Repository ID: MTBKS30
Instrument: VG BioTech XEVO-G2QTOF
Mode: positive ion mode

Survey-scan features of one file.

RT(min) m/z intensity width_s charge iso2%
0.75 66.017 1.9e2 4 - -
0.76 110.008 1.4e3 6 - -
0.76 68.982 3.4e2 4 - -
0.76 112.007 2.9e2 4 - -
2.67 145.027 9.7e1 3 - -
2.81 105.068 1.2e2 4 - -
3.91 303.049 6.9e3 3 1 -
3.91 465.103 8.5e2 3 - -
3.94 147.062 1.1e2 3 - -
4.60 122.025 8.1e1 6 - -
4.61 590.281 7.4e3 5 1 15
4.61 169.086 7.1e2 5 - -
4.61 283.170 6.9e2 5 - -
4.63 265.160 7.6e2 6 - -
4.63 573.260 3.8e2 6 - -
4.63 123.081 3.0e2 5 - -
4.63 172.082 1.4e2 7 - -
4.63 289.161 4.0e1 9 - -
4.82 169.086 2.8e2 7 - -
4.99 606.272 2.1e3 4 - -
4.99 122.025 1.5e2 5 - -
5.34 265.157 1.5e2 5 - -
5.34 431.218 1.5e2 6 - -
5.35 485.251 5.6e2 4 - -
5.42 169.085 1.1e3 5 - -
5.42 468.245 1.0e2 9 - -
5.45 209.133 7.8e1 6 - -
5.46 170.090 4.0e1 8 - -
5.47 125.060 5.7e1 8 - -
5.55 485.260 1.5e2 5 - -
5.74 442.302 5.4e2 6 1 -
5.74 225.165 9.9e1 4 - -
6.94 415.224 6.6e1 7 - -
11.12 622.271 6.8e3 3 1 -
11.12 621.268 4.6e3 3 - -
11.12 562.250 1.0e3 3 - -
11.14 561.272 7.0e1 10 - -
11.17 625.268 1.2e2 8 - -
11.18 624.274 1.5e2 7 - -
11.28 142.119 1.1e2 4 - -
13.12 97.969 1.2e2 12 - -
13.41 97.965 4.1e1 7 - -
